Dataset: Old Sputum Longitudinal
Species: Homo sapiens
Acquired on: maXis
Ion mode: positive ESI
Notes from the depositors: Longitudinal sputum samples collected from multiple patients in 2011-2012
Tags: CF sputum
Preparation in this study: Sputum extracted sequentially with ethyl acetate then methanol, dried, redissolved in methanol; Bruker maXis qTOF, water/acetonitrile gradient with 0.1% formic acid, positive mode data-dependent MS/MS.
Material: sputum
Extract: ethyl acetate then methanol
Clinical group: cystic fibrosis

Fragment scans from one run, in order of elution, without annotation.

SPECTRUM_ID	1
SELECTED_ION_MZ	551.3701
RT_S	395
133.075 → 592, 159.133 → 537, 173.084 → 537, 174.080 → 583, 185.058 → 472
186.072 → 527, 255.998 → 481, 266.981 → 509, 390.127 → 509, 415.897 → 509
419.175 → 999, 443.145 → 537, 451.979 → 527, 509.094 → 629

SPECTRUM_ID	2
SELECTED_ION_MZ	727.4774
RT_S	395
120.074 → 505, 121.092 → 544, 221.134 → 534, 222.135 → 554, 314.193 → 633
337.267 → 811, 338.232 → 534, 363.309 → 524, 399.216 → 999, 400.212 → 851
421.777 → 544, 491.205 → 524, 523.603 → 534, 646.515 → 574

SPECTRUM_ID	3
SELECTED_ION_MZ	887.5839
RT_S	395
62.093 → 227, 107.960 → 215, 143.087 → 188, 184.091 → 247, 269.228 → 223
341.299 → 862, 358.377 → 204, 361.325 → 270, 484.885 → 223, 521.233 → 184
627.531 → 999, 628.536 → 596, 629.539 → 306, 631.542 → 212

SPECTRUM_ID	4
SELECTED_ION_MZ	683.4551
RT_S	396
133.080 → 352, 184.069 → 323, 231.795 → 403, 239.119 → 367, 253.268 → 410
284.341 → 453, 285.330 → 403, 313.171 → 704, 380.344 → 496, 399.213 → 999
467.253 → 424, 480.357 → 489, 488.282 → 359, 504.362 → 359

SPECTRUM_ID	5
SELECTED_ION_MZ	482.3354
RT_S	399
70.898 → 178, 175.114 → 154, 193.021 → 151, 228.132 → 166, 271.732 → 193
306.824 → 151, 310.306 → 225, 313.268 → 999, 314.269 → 193, 324.045 → 210
341.304 → 590, 342.303 → 166, 389.263 → 178, 448.299 → 190

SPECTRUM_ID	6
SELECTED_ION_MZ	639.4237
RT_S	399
184.069 → 333, 207.049 → 273, 249.901 → 323, 337.011 → 273, 341.375 → 298
449.137 → 293, 449.276 → 293, 500.785 → 358, 525.180 → 797, 581.237 → 999
582.243 → 676, 582.274 → 353, 609.726 → 298, 637.304 → 591

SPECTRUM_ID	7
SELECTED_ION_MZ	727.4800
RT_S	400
93.069 → 500, 146.978 → 474, 158.957 → 448, 177.104 → 482, 219.115 → 956
292.222 → 456, 313.175 → 620, 339.290 → 500, 349.231 → 551, 375.245 → 456
399.214 → 534, 400.211 → 999, 589.548 → 603, 723.504 → 465

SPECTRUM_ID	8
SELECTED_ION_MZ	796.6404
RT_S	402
131.063 → 78, 184.068 → 999, 185.072 → 157, 186.075 → 68, 399.215 → 108
400.212 → 69, 401.218 → 72, 419.109 → 69, 419.180 → 100, 421.235 → 71
479.363 → 80, 657.979 → 73, 787.615 → 72, 794.606 → 94

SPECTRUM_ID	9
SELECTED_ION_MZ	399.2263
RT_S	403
124.992 → 319, 135.075 → 398, 159.002 → 354, 163.009 → 530, 295.199 → 222
296.191 → 283, 313.202 → 398, 321.208 → 422, 331.214 → 440, 339.218 → 999
340.219 → 365, 344.035 → 226, 345.235 → 222, 357.228 → 562

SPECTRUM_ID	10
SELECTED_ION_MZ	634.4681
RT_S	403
121.056 → 561, 133.081 → 999, 134.082 → 292, 165.082 → 389, 177.107 → 623
178.117 → 340, 247.201 → 477, 291.226 → 924, 292.230 → 327, 301.136 → 310
335.255 → 778, 581.243 → 915, 582.246 → 637, 617.432 → 385

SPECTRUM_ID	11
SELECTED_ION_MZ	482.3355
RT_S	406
70.010 → 271, 99.123 → 279, 101.054 → 222, 118.038 → 214, 142.023 → 214
149.087 → 210, 216.051 → 198, 234.922 → 255, 262.956 → 239, 327.344 → 235
339.223 → 214, 341.302 → 999, 342.300 → 243, 482.334 → 291

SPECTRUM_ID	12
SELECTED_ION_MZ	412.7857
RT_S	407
209.110 → 365, 241.968 → 483, 265.073 → 275, 313.199 → 298, 313.270 → 260
319.185 → 289, 321.208 → 492, 331.210 → 473, 337.202 → 786, 339.216 → 999
339.320 → 265, 354.325 → 265, 362.229 → 303, 371.228 → 322

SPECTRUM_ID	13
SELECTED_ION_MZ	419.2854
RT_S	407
104.101 → 228, 112.042 → 215, 135.990 → 282, 149.014 → 236, 171.057 → 392
210.967 → 240, 293.134 → 561, 294.131 → 299, 305.223 → 223, 337.197 → 354
338.177 → 223, 339.215 → 999, 359.214 → 236, 384.138 → 253

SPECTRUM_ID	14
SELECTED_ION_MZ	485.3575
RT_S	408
109.094 → 346, 121.058 → 999, 124.994 → 285, 133.080 → 291, 163.105 → 329
165.080 → 329, 242.205 → 318, 247.193 → 505, 309.097 → 329, 342.305 → 324
351.178 → 324, 409.829 → 395, 411.894 → 357, 483.252 → 296

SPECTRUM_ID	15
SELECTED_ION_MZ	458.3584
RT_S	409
119.082 → 341, 121.057 → 999, 133.079 → 573, 148.080 → 341, 164.876 → 439
165.089 → 396, 218.900 → 353, 247.201 → 475, 248.203 → 341, 292.236 → 634
310.108 → 384, 383.163 → 378, 417.139 → 366, 419.190 → 366

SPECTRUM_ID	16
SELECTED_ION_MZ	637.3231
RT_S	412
133.079 → 119, 159.063 → 113, 165.088 → 128, 226.947 → 122, 371.151 → 154
393.075 → 111, 394.078 → 132, 469.141 → 111, 525.171 → 306, 526.173 → 185
575.756 → 115, 581.239 → 999, 582.241 → 369, 583.299 → 117

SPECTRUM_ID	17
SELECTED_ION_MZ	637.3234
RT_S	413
117.086 → 179, 182.029 → 156, 200.948 → 165, 239.057 → 150, 315.930 → 156
337.008 → 153, 399.203 → 238, 425.491 → 176, 525.175 → 255, 526.184 → 429
561.193 → 150, 581.239 → 999, 582.249 → 522, 615.137 → 156

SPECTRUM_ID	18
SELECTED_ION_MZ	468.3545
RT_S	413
142.023 → 331, 155.007 → 371, 196.966 → 268, 199.066 → 325, 246.129 → 274
284.952 → 297, 294.313 → 999, 295.322 → 348, 312.329 → 697, 328.047 → 303
335.195 → 314, 339.203 → 303, 426.218 → 257, 460.197 → 263

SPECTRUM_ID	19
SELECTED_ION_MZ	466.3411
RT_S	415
142.049 → 159, 155.009 → 230, 243.939 → 207, 294.311 → 999, 295.317 → 613
312.320 → 278, 316.988 → 183, 331.218 → 169, 344.891 → 176, 386.293 → 163
392.287 → 166, 435.152 → 207, 463.303 → 843, 464.303 → 474

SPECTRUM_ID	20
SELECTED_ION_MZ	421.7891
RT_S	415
139.145 → 115, 184.026 → 131, 272.142 → 148, 320.192 → 135, 339.217 → 522
340.222 → 176, 355.186 → 185, 356.196 → 144, 357.230 → 133, 359.236 → 200
416.311 → 131, 419.273 → 999, 419.736 → 135, 420.279 → 771

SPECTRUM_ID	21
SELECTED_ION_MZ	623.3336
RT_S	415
264.999 → 513, 283.010 → 999, 286.924 → 296, 341.302 → 513, 342.302 → 455
372.229 → 328, 416.238 → 338, 434.488 → 407, 438.216 → 307, 443.247 → 603
444.256 → 333, 485.064 → 322, 485.792 → 312, 619.180 → 317

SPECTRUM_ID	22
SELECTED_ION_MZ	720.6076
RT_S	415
133.082 → 95, 164.003 → 106, 184.068 → 999, 185.071 → 153, 294.300 → 109
339.282 → 99, 340.279 → 148, 383.974 → 118, 389.349 → 97, 399.209 → 413
430.748 → 95, 478.340 → 114, 578.561 → 141, 579.547 → 95

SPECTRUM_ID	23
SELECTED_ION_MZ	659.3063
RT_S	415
107.046 → 583, 120.078 → 737, 133.080 → 595, 179.106 → 678, 184.072 → 630
186.072 → 773, 231.014 → 690, 248.017 → 737, 353.258 → 999, 371.730 → 726
391.204 → 607, 416.076 → 690, 513.901 → 607, 522.142 → 583

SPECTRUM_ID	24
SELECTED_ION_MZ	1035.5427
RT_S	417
104.101 → 119, 159.002 → 195, 185.072 → 134, 299.005 → 122, 313.175 → 144
366.135 → 134, 367.447 → 124, 399.216 → 999, 400.218 → 288, 400.268 → 122
401.217 → 190, 403.271 → 129, 662.277 → 117, 676.970 → 117

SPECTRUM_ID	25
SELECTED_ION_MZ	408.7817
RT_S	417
102.983 → 471, 111.075 → 536, 184.065 → 999, 264.268 → 731, 279.082 → 471
313.203 → 471, 314.212 → 528, 321.203 → 739, 331.229 → 503, 339.219 → 975
340.215 → 690, 349.220 → 779, 355.196 → 772, 357.222 → 715

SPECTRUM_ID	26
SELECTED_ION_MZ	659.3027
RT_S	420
184.066 → 854, 185.069 → 822, 252.265 → 854, 267.121 → 870, 285.332 → 838
343.204 → 967, 374.305 → 773, 378.086 → 838, 392.303 → 999, 456.831 → 967
473.829 → 741, 562.782 → 983, 583.246 → 790, 657.335 → 806

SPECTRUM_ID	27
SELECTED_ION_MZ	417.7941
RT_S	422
149.021 → 397, 176.946 → 323, 258.033 → 323, 313.201 → 521, 321.220 → 397
331.207 → 335, 332.219 → 391, 339.220 → 999, 343.181 → 577, 349.220 → 329
355.193 → 379, 363.229 → 341, 415.309 → 329, 416.238 → 323

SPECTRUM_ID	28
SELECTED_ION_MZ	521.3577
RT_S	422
104.096 → 878, 113.087 → 930, 122.093 → 809, 175.019 → 826, 233.935 → 947
309.062 → 895, 337.223 → 775, 341.173 → 895, 378.854 → 844, 400.789 → 740
415.200 → 878, 429.229 → 895, 434.488 → 999, 462.192 → 930

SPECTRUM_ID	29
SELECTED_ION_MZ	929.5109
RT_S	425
286.994 → 170, 364.033 → 192, 378.899 → 184, 398.856 → 170, 399.213 → 439
545.329 → 221, 549.299 → 192, 553.251 → 999, 553.315 → 173, 554.257 → 601
574.882 → 192, 600.881 → 240, 840.546 → 177, 926.688 → 203

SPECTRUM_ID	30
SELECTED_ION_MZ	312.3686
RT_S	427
95.080 → 777, 127.107 → 254, 135.040 → 666, 180.962 → 714, 187.143 → 159
278.995 → 999, 284.291 → 698, 292.926 → 381, 306.834 → 761

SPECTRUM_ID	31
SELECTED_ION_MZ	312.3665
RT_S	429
97.093 → 672, 103.062 → 91, 118.911 → 818, 130.986 → 890, 194.966 → 745
212.135 → 945, 229.845 → 309, 256.269 → 654, 285.133 → 999, 306.834 → 618

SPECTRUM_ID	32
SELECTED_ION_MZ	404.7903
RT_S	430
124.994 → 410, 184.067 → 999, 264.270 → 503, 274.171 → 460, 277.161 → 374
294.911 → 388, 299.167 → 402, 315.934 → 424, 323.243 → 381, 325.213 → 395
331.209 → 381, 355.206 → 367, 357.225 → 503, 363.169 → 381

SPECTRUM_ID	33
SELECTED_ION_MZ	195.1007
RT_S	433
95.049 → 323, 119.956 → 359, 121.022 → 999, 166.153 → 474, 171.038 → 345
172.180 → 43, 176.977 → 417, 177.025 → 381

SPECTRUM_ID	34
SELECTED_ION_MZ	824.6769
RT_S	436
140.814 → 154, 169.059 → 157, 184.067 → 999, 185.072 → 148, 292.103 → 143
343.201 → 140, 367.126 → 151, 475.212 → 148, 504.375 → 151, 756.565 → 174
763.555 → 194, 783.578 → 140, 783.700 → 166, 822.645 → 260

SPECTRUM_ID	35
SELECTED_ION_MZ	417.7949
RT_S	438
107.962 → 398, 111.035 → 405, 231.983 → 524, 265.161 → 468, 295.192 → 426
303.078 → 398, 308.831 → 412, 319.117 → 426, 331.205 → 636, 339.216 → 999
357.235 → 894, 395.759 → 405, 415.204 → 412, 416.250 → 461

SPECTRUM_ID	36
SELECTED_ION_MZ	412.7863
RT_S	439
135.112 → 188, 181.021 → 194, 216.973 → 191, 240.037 → 191, 281.150 → 194
319.188 → 269, 320.201 → 341, 321.206 → 639, 331.211 → 373, 337.202 → 391
339.217 → 999, 355.209 → 366, 357.226 → 551, 358.230 → 232

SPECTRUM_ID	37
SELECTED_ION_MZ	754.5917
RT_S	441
91.048 → 91, 93.972 → 91, 147.099 → 89, 184.067 → 999, 223.141 → 84
337.269 → 140, 339.285 → 101, 363.287 → 176, 392.283 → 164, 466.315 → 138
477.200 → 88, 611.521 → 121, 613.556 → 88, 725.581 → 95

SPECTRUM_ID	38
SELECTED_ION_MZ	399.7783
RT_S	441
109.094 → 261, 181.964 → 187, 313.149 → 162, 321.208 → 649, 329.192 → 168
331.211 → 317, 332.209 → 333, 335.234 → 160, 339.217 → 999, 341.232 → 228
353.336 → 162, 357.226 → 253, 358.232 → 242, 374.674 → 217

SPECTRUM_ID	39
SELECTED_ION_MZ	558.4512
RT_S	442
111.041 → 273, 133.096 → 245, 202.083 → 259, 256.255 → 999, 307.161 → 333
312.020 → 245, 320.209 → 254, 321.206 → 351, 326.879 → 259, 337.197 → 240
404.225 → 236, 465.374 → 342, 490.398 → 287, 558.445 → 254

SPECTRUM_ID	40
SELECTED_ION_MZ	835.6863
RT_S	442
141.911 → 207, 184.068 → 784, 185.073 → 190, 474.357 → 164, 502.526 → 164
507.268 → 999, 508.271 → 441, 577.511 → 300, 577.589 → 161, 578.525 → 159
621.349 → 190, 695.627 → 161, 777.601 → 243, 782.602 → 173

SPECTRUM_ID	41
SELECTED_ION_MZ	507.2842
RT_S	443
182.138 → 688, 232.113 → 885, 282.235 → 770, 291.083 → 721, 331.221 → 754
359.194 → 787, 369.329 → 639, 408.690 → 787, 419.251 → 787, 432.421 → 819
475.802 → 836, 490.314 → 999, 495.093 → 868, 504.339 → 656

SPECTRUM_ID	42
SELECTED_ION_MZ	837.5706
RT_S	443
53.955 → 159, 184.068 → 305, 361.266 → 289, 363.278 → 165, 507.268 → 999
508.272 → 737, 553.265 → 162, 577.515 → 283, 726.545 → 178, 775.543 → 165
776.525 → 151, 787.519 → 159, 833.644 → 192, 835.686 → 200

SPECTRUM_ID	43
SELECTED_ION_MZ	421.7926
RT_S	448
95.078 → 211, 163.003 → 208, 198.917 → 218, 321.209 → 447, 325.227 → 215
331.207 → 215, 335.164 → 447, 338.199 → 267, 339.216 → 999, 343.195 → 348
357.224 → 299, 358.230 → 503, 361.226 → 232, 365.230 → 310

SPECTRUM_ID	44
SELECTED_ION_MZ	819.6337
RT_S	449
138.054 → 149, 146.976 → 114, 169.214 → 137, 184.068 → 999, 206.085 → 133
232.134 → 121, 388.325 → 131, 424.326 → 131, 461.349 → 114, 564.350 → 118
596.052 → 149, 632.575 → 141, 741.454 → 116, 759.533 → 149

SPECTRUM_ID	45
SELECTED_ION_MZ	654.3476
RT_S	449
201.157 → 311, 243.048 → 326, 256.253 → 292, 295.198 → 307, 339.902 → 282
355.280 → 272, 421.780 → 272, 478.330 → 509, 504.343 → 302, 556.151 → 297
581.241 → 999, 582.234 → 500, 637.308 → 939, 638.309 → 361

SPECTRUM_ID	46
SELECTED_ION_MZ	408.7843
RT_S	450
98.980 → 275, 124.993 → 265, 147.108 → 275, 157.081 → 294, 184.069 → 439
264.275 → 497, 311.171 → 294, 313.202 → 796, 321.205 → 758, 331.211 → 613
338.177 → 280, 339.216 → 999, 357.231 → 352, 384.282 → 270

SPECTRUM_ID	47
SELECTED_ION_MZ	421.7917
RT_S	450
153.048 → 278, 174.987 → 264, 204.043 → 264, 234.822 → 302, 272.159 → 330
294.679 → 292, 313.197 → 400, 321.206 → 575, 339.218 → 971, 340.218 → 273
341.226 → 259, 353.261 → 448, 357.227 → 999, 418.209 → 273

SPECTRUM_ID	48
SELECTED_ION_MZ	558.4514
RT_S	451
143.077 → 238, 233.777 → 335, 237.969 → 289, 256.259 → 999, 267.863 → 289
309.174 → 254, 313.204 → 289, 363.203 → 259, 372.767 → 244, 426.304 → 244
475.212 → 254, 490.355 → 254, 504.342 → 426, 505.342 → 375

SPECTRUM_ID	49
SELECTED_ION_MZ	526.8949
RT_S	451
263.127 → 242, 268.140 → 251, 313.198 → 353, 339.215 → 829, 340.220 → 276
357.227 → 638, 400.256 → 285, 412.777 → 272, 434.302 → 238, 440.711 → 323
478.327 → 999, 480.326 → 247, 504.348 → 876, 524.477 → 238

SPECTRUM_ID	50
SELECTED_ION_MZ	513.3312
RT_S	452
109.092 → 187, 128.144 → 219, 155.005 → 222, 173.012 → 304, 228.945 → 233
268.981 → 201, 285.271 → 191, 293.240 → 208, 331.215 → 184, 339.215 → 212
341.303 → 999, 426.805 → 180, 470.208 → 191, 478.334 → 434

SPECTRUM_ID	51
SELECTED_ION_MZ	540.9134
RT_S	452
133.079 → 199, 265.307 → 192, 321.211 → 484, 337.203 → 279, 339.140 → 189
339.219 → 217, 340.226 → 195, 357.227 → 295, 412.775 → 521, 425.819 → 183
478.319 → 186, 504.343 → 999, 506.360 → 233, 538.416 → 205

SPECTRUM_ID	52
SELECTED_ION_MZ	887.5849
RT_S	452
171.108 → 121, 201.126 → 117, 201.154 → 184, 203.186 → 119, 249.147 → 117
270.226 → 117, 271.250 → 123, 283.015 → 153, 341.303 → 408, 627.530 → 999
628.537 → 448, 629.538 → 262, 630.554 → 139, 782.574 → 141

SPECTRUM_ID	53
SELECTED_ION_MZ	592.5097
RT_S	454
104.100 → 575, 183.109 → 471, 209.112 → 500, 256.259 → 546, 299.280 → 546
339.212 → 999, 426.316 → 480, 465.250 → 612, 504.348 → 754, 504.589 → 565
505.342 → 839, 510.344 → 471, 527.182 → 528, 530.362 → 490

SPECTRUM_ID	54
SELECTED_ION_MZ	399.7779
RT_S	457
169.038 → 296, 257.129 → 301, 295.194 → 638, 313.199 → 462, 321.206 → 648
322.207 → 467, 331.214 → 341, 332.215 → 316, 339.216 → 999, 357.229 → 507
358.231 → 587, 371.768 → 296, 374.651 → 296, 388.670 → 336

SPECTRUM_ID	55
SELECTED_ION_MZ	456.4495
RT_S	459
102.086 → 215, 120.074 → 236, 175.072 → 215, 200.196 → 464, 201.194 → 362
283.257 → 999, 284.264 → 523, 351.190 → 202, 365.227 → 261, 375.322 → 211
379.047 → 202, 400.395 → 312, 411.293 → 207, 419.146 → 228

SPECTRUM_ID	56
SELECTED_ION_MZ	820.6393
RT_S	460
155.083 → 75, 173.082 → 75, 183.861 → 69, 184.067 → 999, 185.074 → 100
328.872 → 70, 429.258 → 72, 487.209 → 72, 611.535 → 78, 675.935 → 74
759.538 → 96, 760.528 → 149, 765.493 → 75, 818.603 → 228

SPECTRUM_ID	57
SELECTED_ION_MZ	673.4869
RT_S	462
222.146 → 32, 279.085 → 28, 288.851 → 34, 296.207 → 34, 342.762 → 33
343.187 → 999, 343.984 → 30, 344.189 → 192, 345.184 → 103, 345.227 → 28
350.183 → 30, 353.265 → 89, 354.268 → 30, 584.384 → 29

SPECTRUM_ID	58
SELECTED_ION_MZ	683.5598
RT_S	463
133.075 → 110, 149.130 → 107, 150.123 → 107, 191.121 → 114, 343.188 → 198
344.192 → 107, 353.264 → 999, 354.265 → 346, 392.768 → 125, 485.257 → 116
502.340 → 131, 504.342 → 116, 626.583 → 112, 681.523 → 140

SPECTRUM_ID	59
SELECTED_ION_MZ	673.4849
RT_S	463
139.051 → 83, 161.079 → 77, 186.066 → 94, 262.114 → 79, 264.263 → 110
321.214 → 74, 334.121 → 85, 336.190 → 93, 343.186 → 999, 344.189 → 104
391.224 → 89, 398.792 → 85, 534.259 → 73, 659.280 → 74

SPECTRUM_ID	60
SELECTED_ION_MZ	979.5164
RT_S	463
226.935 → 157, 339.136 → 178, 341.296 → 181, 343.188 → 999, 344.193 → 409
595.126 → 154, 616.169 → 200, 659.280 → 692, 659.433 → 163, 660.290 → 304
661.283 → 234, 677.295 → 249, 794.610 → 163, 892.476 → 157

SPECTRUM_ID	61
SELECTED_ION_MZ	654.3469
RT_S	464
120.987 → 170, 139.054 → 222, 347.275 → 185, 369.276 → 173, 393.082 → 291
536.045 → 182, 581.239 → 805, 581.393 → 194, 581.465 → 176, 582.257 → 234
583.247 → 556, 637.299 → 999, 638.315 → 337, 640.320 → 176

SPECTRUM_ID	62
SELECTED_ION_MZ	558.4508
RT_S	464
159.135 → 253, 184.988 → 261, 256.256 → 999, 301.211 → 217, 339.232 → 225
357.233 → 225, 435.198 → 205, 445.464 → 209, 463.339 → 233, 478.314 → 225
495.895 → 205, 506.710 → 213, 546.687 → 289, 555.262 → 233

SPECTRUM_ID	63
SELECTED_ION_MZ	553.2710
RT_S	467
213.977 → 564, 237.151 → 554, 285.171 → 554, 339.218 → 662, 340.230 → 554
353.057 → 564, 417.457 → 825, 425.315 → 586, 445.280 → 608, 492.360 → 608
504.351 → 999, 506.362 → 575, 506.496 → 630, 550.556 → 706

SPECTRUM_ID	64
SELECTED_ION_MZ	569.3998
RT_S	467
147.109 → 305, 171.111 → 295, 198.048 → 316, 211.106 → 285, 277.172 → 999
279.192 → 569, 280.196 → 280, 313.186 → 295, 327.154 → 989, 329.169 → 373
406.695 → 388, 422.734 → 362, 518.413 → 305, 566.570 → 285

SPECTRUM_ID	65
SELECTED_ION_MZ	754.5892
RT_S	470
53.916 → 108, 178.120 → 92, 184.066 → 999, 337.268 → 230, 338.278 → 123
340.288 → 100, 363.288 → 251, 364.287 → 222, 392.290 → 166, 573.482 → 100
613.554 → 101, 615.573 → 150, 685.376 → 90, 695.489 → 90

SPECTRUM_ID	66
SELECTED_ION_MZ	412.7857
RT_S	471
119.078 → 211, 125.056 → 215, 195.965 → 215, 301.131 → 250, 309.278 → 232
319.192 → 447, 321.208 → 387, 322.213 → 218, 337.200 → 658, 339.215 → 999
340.218 → 471, 354.179 → 218, 357.228 → 433, 358.227 → 267

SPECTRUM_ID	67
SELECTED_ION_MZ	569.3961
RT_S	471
160.849 → 270, 225.980 → 330, 231.096 → 280, 242.980 → 289, 254.117 → 270
261.136 → 275, 277.172 → 999, 278.177 → 302, 279.185 → 756, 280.193 → 632
327.156 → 527, 329.171 → 783, 329.196 → 362, 339.217 → 376

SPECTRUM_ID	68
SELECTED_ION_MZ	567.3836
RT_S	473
104.099 → 359, 271.214 → 216, 277.176 → 999, 278.177 → 343, 279.190 → 764
280.193 → 208, 321.204 → 243, 323.322 → 216, 327.158 → 718, 328.168 → 370
329.172 → 482, 418.669 → 235, 459.220 → 212, 528.064 → 212

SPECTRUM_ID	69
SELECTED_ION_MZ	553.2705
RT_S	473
119.082 → 642, 162.938 → 713, 165.121 → 726, 194.098 → 702, 277.330 → 761
289.877 → 868, 321.209 → 940, 339.254 → 690, 401.766 → 821, 425.807 → 678
478.331 → 690, 487.170 → 654, 491.382 → 666, 504.339 → 999

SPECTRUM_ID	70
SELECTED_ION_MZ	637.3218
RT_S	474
295.104 → 83, 331.123 → 60, 337.019 → 68, 393.076 → 101, 394.092 → 63
433.155 → 79, 469.107 → 77, 474.848 → 52, 525.177 → 254, 526.182 → 143
539.149 → 48, 564.360 → 50, 581.241 → 999, 582.246 → 295

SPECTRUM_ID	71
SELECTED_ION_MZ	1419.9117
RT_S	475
760.609 → 164, 761.597 → 207, 770.556 → 182, 780.596 → 233, 781.546 → 171
782.568 → 864, 783.571 → 672, 784.593 → 214, 786.606 → 999, 787.597 → 610
788.617 → 211, 1310.017 → 160, 1330.417 → 167, 1352.379 → 160

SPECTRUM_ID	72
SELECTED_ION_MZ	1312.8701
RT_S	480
399.119 → 277, 438.346 → 250, 675.258 → 209, 677.263 → 254, 691.302 → 213
692.317 → 236, 782.475 → 241, 782.570 → 999, 783.573 → 808, 784.559 → 245
786.594 → 731, 808.579 → 263, 859.661 → 227, 969.644 → 236

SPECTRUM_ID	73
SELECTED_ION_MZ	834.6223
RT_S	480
146.975 → 243, 184.070 → 999, 361.275 → 239, 366.133 → 195, 385.268 → 185
577.521 → 514, 603.536 → 179, 605.549 → 204, 622.408 → 204, 651.537 → 220
652.552 → 326, 687.437 → 195, 775.518 → 367, 775.583 → 175

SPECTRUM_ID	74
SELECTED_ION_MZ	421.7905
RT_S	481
149.019 → 343, 196.207 → 390, 207.198 → 355, 310.704 → 396, 322.217 → 473
338.203 → 402, 339.219 → 686, 340.218 → 367, 350.020 → 343, 355.186 → 355
357.222 → 999, 363.256 → 343, 419.289 → 573, 421.785 → 378

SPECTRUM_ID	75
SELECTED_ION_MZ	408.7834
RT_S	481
121.057 → 392, 124.999 → 421, 140.066 → 392, 184.068 → 799, 308.296 → 414
313.203 → 699, 321.204 → 992, 325.192 → 442, 337.205 → 606, 339.217 → 999
343.219 → 442, 351.372 → 442, 357.228 → 728, 375.719 → 407

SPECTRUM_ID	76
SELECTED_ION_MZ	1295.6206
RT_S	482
104.105 → 124, 627.530 → 98, 629.945 → 94, 638.304 → 166, 639.314 → 102
659.295 → 999, 660.292 → 215, 660.359 → 96, 678.307 → 113, 762.596 → 94
768.580 → 117, 808.562 → 102, 818.590 → 111, 866.628 → 94

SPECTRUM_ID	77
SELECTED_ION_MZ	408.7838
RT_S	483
109.094 → 225, 176.100 → 221, 184.068 → 999, 210.236 → 262, 262.185 → 274
264.263 → 237, 324.285 → 254, 337.206 → 495, 339.219 → 635, 341.236 → 225
355.220 → 221, 358.652 → 282, 374.152 → 225, 376.784 → 237

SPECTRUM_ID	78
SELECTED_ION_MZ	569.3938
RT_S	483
226.947 → 287, 277.175 → 946, 278.178 → 291, 279.192 → 349, 280.107 → 253
280.182 → 435, 327.159 → 435, 329.171 → 999, 330.169 → 320, 339.221 → 425
382.292 → 272, 425.310 → 258, 464.346 → 272, 504.970 → 306

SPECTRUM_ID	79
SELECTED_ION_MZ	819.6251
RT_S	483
184.071 → 875, 185.072 → 677, 185.094 → 496, 187.080 → 496, 276.267 → 504
400.256 → 462, 630.612 → 462, 632.568 → 462, 660.282 → 479, 728.994 → 462
808.589 → 850, 815.690 → 752, 816.606 → 999, 819.614 → 826

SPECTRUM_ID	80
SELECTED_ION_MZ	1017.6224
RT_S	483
139.063 → 106, 159.133 → 116, 378.331 → 106, 381.295 → 149, 382.298 → 137
383.168 → 223, 385.234 → 170, 385.273 → 114, 659.286 → 999, 660.288 → 362
661.295 → 165, 672.996 → 112, 701.297 → 106, 702.299 → 108

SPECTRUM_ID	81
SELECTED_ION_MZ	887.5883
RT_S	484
184.067 → 123, 214.160 → 113, 283.018 → 257, 341.300 → 210, 429.329 → 130
515.513 → 119, 627.532 → 999, 628.538 → 493, 629.545 → 500, 630.547 → 134
659.311 → 123, 672.867 → 123, 808.613 → 123, 885.527 → 195

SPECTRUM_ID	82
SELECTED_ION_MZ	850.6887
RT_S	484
87.950 → 89, 104.096 → 83, 136.829 → 105, 168.057 → 140, 184.067 → 999
185.070 → 89, 190.171 → 94, 205.095 → 94, 217.101 → 216, 366.145 → 80
457.239 → 82, 782.561 → 96, 790.527 → 80, 848.648 → 173

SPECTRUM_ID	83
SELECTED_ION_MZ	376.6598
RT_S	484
147.110 → 910, 148.085 → 554, 161.128 → 594, 189.161 → 722, 208.210 → 524
236.236 → 623, 262.272 → 564, 287.035 → 623, 291.298 → 564, 341.210 → 564
356.132 → 692, 356.200 → 583, 359.240 → 554, 374.140 → 999

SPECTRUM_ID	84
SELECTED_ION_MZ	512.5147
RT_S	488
191.138 → 142, 194.139 → 158, 220.049 → 166, 233.148 → 134, 246.260 → 145
248.943 → 150, 256.260 → 999, 257.266 → 273, 274.273 → 145, 283.259 → 660
284.293 → 145, 330.693 → 191, 435.214 → 145, 467.240 → 156

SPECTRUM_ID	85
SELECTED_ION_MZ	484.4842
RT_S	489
91.004 → 255, 200.194 → 960, 218.206 → 235, 228.227 → 999, 249.178 → 262
256.255 → 396, 270.275 → 353, 274.260 → 243, 283.260 → 983, 284.298 → 255
288.013 → 223, 311.289 → 584, 312.302 → 262, 385.234 → 219

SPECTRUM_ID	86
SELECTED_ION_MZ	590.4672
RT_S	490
81.950 → 250, 104.099 → 999, 105.106 → 267, 134.101 → 295, 183.207 → 237
247.244 → 225, 295.213 → 241, 321.206 → 246, 339.213 → 362, 413.317 → 262
504.337 → 733, 505.345 → 395, 506.384 → 233, 530.354 → 233

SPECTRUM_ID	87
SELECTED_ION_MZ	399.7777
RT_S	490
108.128 → 225, 202.019 → 218, 225.129 → 229, 272.297 → 206, 276.757 → 233
283.252 → 210, 295.200 → 206, 314.994 → 214, 323.218 → 222, 331.212 → 478
339.219 → 999, 340.222 → 214, 343.227 → 218, 357.235 → 284

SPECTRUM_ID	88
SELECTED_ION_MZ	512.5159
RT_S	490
109.100 → 165, 133.871 → 196, 158.995 → 180, 228.239 → 183, 256.260 → 999
267.157 → 180, 274.273 → 474, 283.257 → 605, 284.259 → 272, 311.294 → 315
326.302 → 168, 339.214 → 174, 435.307 → 174, 478.341 → 165

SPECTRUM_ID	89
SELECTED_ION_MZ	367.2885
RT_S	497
113.091 → 999, 113.956 → 774, 132.021 → 338, 142.997 → 870, 205.050 → 612
221.214 → 822, 257.229 → 548, 267.157 → 628, 278.178 → 935, 309.132 → 612
332.222 → 935, 341.224 → 516, 353.206 → 580, 365.234 → 838

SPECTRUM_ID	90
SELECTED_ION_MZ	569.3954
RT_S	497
78.067 → 170, 231.041 → 163, 277.172 → 999, 277.201 → 150, 278.172 → 373
279.189 → 679, 327.154 → 634, 327.199 → 178, 328.160 → 433, 329.172 → 596
330.174 → 360, 339.217 → 143, 504.353 → 160, 528.352 → 190

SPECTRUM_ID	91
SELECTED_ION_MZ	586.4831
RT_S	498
239.248 → 193, 246.991 → 189, 284.289 → 999, 327.168 → 201, 339.213 → 363
392.291 → 226, 404.782 → 266, 406.794 → 278, 427.821 → 282, 479.324 → 213
504.353 → 205, 557.988 → 197, 558.971 → 181, 584.368 → 177
